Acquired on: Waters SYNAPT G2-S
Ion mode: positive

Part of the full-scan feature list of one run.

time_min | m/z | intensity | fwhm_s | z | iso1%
15.65 | 393.2381 | 4.9e3 | 17 | - | -
15.65 | 522.3526 | 2.0e3 | 25 | - | -
15.80 | 462.2642 | 3.6e3 | 42 | - | -
15.88 | 835.5141 | 4.2e3 | 56 | - | -
15.88 | 839.0475 | 3.5e3 | 26 | - | -
15.94 | 763.5015 | 7.4e3 | 16 | - | -
15.94 | 769.1439 | 6.7e3 | 12 | - | -
15.94 | 814.1977 | 6.5e3 | 29 | 3 | 140
15.94 | 839.4447 | 5.3e3 | 16 | 1 | 61
15.94 | 799.5157 | 4.9e3 | 38 | - | -
15.94 | 835.4081 | 4.8e3 | 21 | - | -
15.94 | 848.3080 | 4.1e3 | 16 | - | -
15.94 | 839.4960 | 3.6e3 | 12 | - | -
16.00 | 808.5376 | 6.4e3 | 21 | - | -
16.00 | 809.0007 | 6.2e3 | 24 | - | -
16.00 | 814.5512 | 5.9e3 | 21 | - | -
16.00 | 839.3025 | 5.8e3 | 24 | - | -
16.00 | 827.0976 | 4.3e3 | 21 | - | -
16.00 | 792.5919 | 3.9e3 | 38 | - | -
16.00 | 838.4988 | 3.7e3 | 26 | - | -
16.00 | 840.4974 | 3.6e3 | 33 | - | -
16.09 | 839.8680 | 3.7e3 | 26 | - | -
16.09 | 763.1820 | 3.2e3 | 35 | - | -
16.23 | 230.8896 | 6.2e3 | 20 | - | -
16.23 | 172.8618 | 5.9e3 | 17 | - | -
16.23 | 301.0743 | 2.3e3 | 40 | - | -
16.23 | 213.8889 | 2.3e3 | 17 | - | -
16.23 | 495.1566 | 1.8e3 | 17 | - | -
16.23 | 552.2038 | 1.8e3 | 17 | - | -
16.29 | 244.8668 | 5.4e3 | 17 | - | -
16.29 | 278.8336 | 4.5e3 | 20 | - | -
16.29 | 258.8858 | 4.0e3 | 25 | - | -
16.29 | 245.8646 | 3.4e3 | 17 | - | -
16.29 | 302.8190 | 3.3e3 | 25 | - | -
16.29 | 435.7176 | 2.9e3 | 15 | - | -
16.29 | 173.8694 | 2.2e3 | 25 | - | -
16.29 | 378.7572 | 2.1e3 | 20 | - | -
16.29 | 436.7254 | 1.8e3 | 15 | - | -
16.29 | 136.0619 | 1.8e3 | 37 | - | -
16.29 | 296.8425 | 1.6e3 | 15 | - | -
